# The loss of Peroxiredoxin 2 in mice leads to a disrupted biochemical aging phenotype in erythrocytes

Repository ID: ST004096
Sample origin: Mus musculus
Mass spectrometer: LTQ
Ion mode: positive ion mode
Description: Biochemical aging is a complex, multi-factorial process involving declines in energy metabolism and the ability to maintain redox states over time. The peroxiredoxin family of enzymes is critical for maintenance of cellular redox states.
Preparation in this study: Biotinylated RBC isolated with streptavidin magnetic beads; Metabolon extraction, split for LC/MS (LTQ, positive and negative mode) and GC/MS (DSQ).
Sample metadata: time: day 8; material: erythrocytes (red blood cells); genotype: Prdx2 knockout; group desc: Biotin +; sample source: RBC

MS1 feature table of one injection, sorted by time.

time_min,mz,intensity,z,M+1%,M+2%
5.25,660.2,4.7e4,-,-,-
5.25,840.2,3.8e4,-,-,-
5.25,805.5,3.1e4,-,-,-
5.25,677.9,3.0e4,-,-,-
5.25,689.3,2.5e4,-,-,-
5.25,250.2,2.0e4,-,-,-
5.25,519.3,1.9e4,-,-,-
5.25,852.0,1.9e4,-,-,-
5.25,220.2,1.7e4,-,-,-
5.25,116.1,9.8e3,-,-,-
5.25,213.2,7.1e4,-,-,-
5.25,259.2,4.9e4,-,-,-
5.25,589.9,4.4e4,-,-,-
5.25,786.3,4.2e4,-,-,-
5.25,574.1,3.3e4,-,-,-
5.25,481.1,3.3e4,-,-,-
5.25,373.2,3.3e4,-,-,-
5.25,763.7,2.9e4,-,-,-
5.25,231.2,2.6e4,-,-,-
5.25,242.2,2.4e4,-,-,-
5.25,249.2,2.3e4,-,-,-
5.25,782.1,2.0e4,-,-,-
5.25,843.1,1.8e4,-,-,-
5.25,595.2,1.8e4,-,-,-
5.25,577.2,1.6e4,-,-,-
5.25,523.2,1.4e4,-,-,-
5.25,143.1,1.4e4,-,-,-
5.25,502.3,1.4e4,-,-,-
5.25,686.4,1.4e4,-,-,-
5.25,600.2,1.3e4,-,-,-
5.25,634.8,1.3e4,-,-,-
5.25,534.4,1.1e4,-,-,-
5.25,632.3,9.7e3,-,-,-
5.26,437.9,6.6e4,-,-,-
5.26,546.2,3.6e4,-,-,-
5.26,334.2,3.5e4,-,-,-
5.26,866.3,3.2e4,-,-,-
5.26,532.3,2.6e4,-,-,-
5.26,772.4,2.1e4,-,-,-
5.26,572.2,2.0e4,-,-,-
5.26,827.0,1.8e4,-,-,-
5.26,179.1,1.7e4,-,-,-
5.26,807.2,1.7e4,-,-,-
5.26,687.3,1.6e4,-,-,-
5.27,830.1,5.6e4,-,-,-
5.27,838.6,5.1e4,-,-,-
5.27,839.8,4.8e4,-,-,-
5.27,828.0,4.6e4,-,-,-
5.27,277.3,3.6e4,-,-,-
5.27,255.2,3.4e4,-,-,-
5.27,575.7,3.2e4,-,-,-
5.27,878.6,2.7e4,-,-,-
5.27,219.2,1.7e4,-,-,-
5.27,491.3,1.5e4,-,-,-
5.27,757.0,4.4e4,1,71,-
5.27,404.3,4.0e4,-,-,-
5.27,267.3,3.3e4,-,-,-
5.27,750.6,3.2e4,-,-,-
5.27,767.8,3.0e4,-,-,-
5.27,552.2,2.3e4,-,-,-
5.27,764.5,2.2e4,-,-,-
5.27,548.1,2.2e4,-,-,-
5.27,493.0,1.3e4,-,-,-
5.28,752.1,7.1e4,-,-,-
5.28,312.4,5.4e4,-,-,-
5.28,756.2,5.3e4,-,-,-
5.28,751.3,4.5e4,-,-,-
5.28,754.0,2.9e4,-,-,-
5.28,406.3,2.8e4,-,-,-
5.28,825.8,2.8e4,-,-,-
5.28,762.1,2.8e4,-,-,-
5.28,745.7,2.1e4,-,-,-
5.28,543.4,1.5e4,-,-,-
5.28,809.5,1.5e4,-,-,-
5.29,829.1,6.6e4,-,-,-
5.29,289.3,6.2e4,-,-,-
5.29,283.2,5.5e4,-,-,-
5.29,352.2,3.4e4,-,-,-
5.29,551.3,3.1e4,-,-,-
5.29,702.2,2.3e4,-,-,-
5.29,744.3,2.2e4,-,-,-
5.29,874.4,1.8e4,-,-,-
5.29,789.3,1.6e4,-,-,-
5.29,879.7,1.5e4,-,-,-
5.29,882.7,1.2e4,-,-,-
5.29,706.0,1.1e4,-,-,-
5.29,855.4,6.7e4,-,-,-
5.29,227.2,5.7e4,-,-,-
5.29,296.4,3.7e4,-,-,-
5.29,136.2,2.8e4,-,-,-
5.29,596.3,2.4e4,-,-,-
5.29,716.7,2.1e4,-,-,-
5.29,902.1,1.7e4,-,-,-
5.29,663.2,1.5e4,-,-,-
5.29,553.5,1.4e4,-,-,-
5.29,530.3,1.2e4,-,-,-
5.30,433.3,6.4e4,-,-,-
5.30,409.3,4.8e4,-,-,-
5.30,723.0,4.3e4,-,-,-
5.30,547.2,4.0e4,-,-,-
5.30,714.3,3.6e4,-,-,-
5.30,225.3,3.2e4,-,-,-
5.30,451.2,3.0e4,-,-,-
5.30,807.8,2.9e4,-,-,-
5.30,789.6,2.3e4,-,-,-
5.30,674.3,2.3e4,-,-,-
5.30,616.6,2.1e4,-,-,-
5.30,192.1,2.0e4,-,-,-
5.30,734.1,2.0e4,-,-,-
5.30,104.2,1.9e4,-,-,-
5.30,617.8,1.7e4,-,-,-
5.30,874.8,1.5e4,-,-,-
5.30,877.6,1.4e4,-,-,-
5.30,531.4,1.4e4,-,-,-
5.31,728.6,7.1e4,1,62,-
5.31,611.1,3.9e4,-,-,-
5.31,239.2,3.2e4,-,-,-
5.31,766.8,2.8e4,-,-,-
5.31,528.0,2.7e4,-,-,-
5.31,698.2,2.6e4,-,-,-
5.31,827.4,2.5e4,-,-,-
5.31,722.2,2.3e4,-,-,-
5.31,694.9,2.3e4,-,-,-
5.31,615.3,2.0e4,-,-,-
5.31,699.1,2.0e4,-,-,-
5.31,509.4,1.7e4,-,-,-
5.31,593.4,1.7e4,-,-,-
5.31,193.2,1.5e4,-,-,-
5.31,118.1,1.0e4,-,-,-
5.31,305.4,6.4e4,-,-,-
5.31,728.2,6.2e4,-,-,-
5.31,458.2,5.9e4,-,-,-
5.31,829.5,5.1e4,-,-,-
5.31,256.3,5.1e4,-,-,-
5.31,244.1,5.1e4,-,-,-
5.31,393.2,3.4e4,-,-,-
5.31,727.1,3.4e4,-,-,-
5.31,294.2,3.0e4,-,-,-
5.31,572.3,2.2e4,-,-,-
5.31,802.7,2.1e4,-,-,-
5.31,803.6,1.9e4,-,-,-
5.31,492.1,1.8e4,-,-,-
5.31,867.5,1.7e4,-,-,-
5.31,564.3,1.3e4,-,-,-
5.31,594.1,1.2e4,-,-,-
5.32,200.2,6.5e4,-,-,-
5.32,729.0,5.9e4,1,45,-
5.32,476.1,5.2e4,-,-,-
5.32,828.4,3.8e4,-,-,-
5.32,635.6,3.3e4,-,-,-
5.32,808.2,2.3e4,-,-,-
5.32,793.4,2.1e4,-,-,-
5.32,220.0,1.9e4,-,-,-
5.32,819.9,1.9e4,-,-,-
5.32,242.4,1.3e4,-,-,-
5.32,587.3,1.1e4,-,-,-
5.32,116.2,9.8e3,-,-,-
5.33,390.3,4.2e4,-,-,-
5.33,522.9,3.6e4,-,-,-
5.33,513.3,2.4e4,-,-,-
5.33,416.3,2.4e4,-,-,-
5.33,640.5,2.2e4,-,-,-
5.33,178.2,2.2e4,-,-,-
5.33,540.5,2.0e4,-,-,-
5.33,652.3,1.8e4,-,-,-
5.33,663.7,1.6e4,-,-,-
5.33,738.6,1.4e4,-,-,-
5.33,526.1,1.3e4,-,-,-
5.33,264.2,3.5e4,-,-,-
5.33,523.7,3.3e4,-,-,-
5.33,574.2,2.8e4,-,-,-
5.33,759.4,2.0e4,-,-,-
5.33,848.4,2.0e4,-,-,-
5.33,657.0,1.5e4,-,-,-
5.33,527.1,1.2e4,-,-,-
5.33,649.8,1.1e4,-,-,-
5.34,378.2,4.7e4,-,-,-
5.34,510.2,3.8e4,-,-,-
5.34,269.2,3.7e4,-,-,-
5.34,797.6,3.5e4,-,-,-
5.34,782.4,3.5e4,-,-,-
5.34,159.2,2.6e4,-,-,-
5.34,575.4,2.6e4,-,-,-
5.34,660.4,2.5e4,-,-,-
5.34,732.3,2.1e4,-,-,-
5.34,540.1,2.0e4,-,-,-
5.34,804.7,1.9e4,-,-,-
5.34,705.5,1.6e4,-,-,-
5.34,731.1,1.5e4,-,-,-
5.34,514.4,1.4e4,-,-,-
5.34,541.2,1.4e4,-,-,-
5.34,577.4,1.4e4,-,-,-
5.34,670.9,1.4e4,-,-,-
5.34,676.9,9.9e3,-,-,-
5.35,292.1,6.3e4,-,-,-
5.35,506.2,5.3e4,-,-,-
5.35,796.5,3.6e4,-,-,-
5.35,544.2,3.4e4,-,-,-
5.35,507.3,2.9e4,-,-,-
5.35,511.3,2.7e4,-,-,-
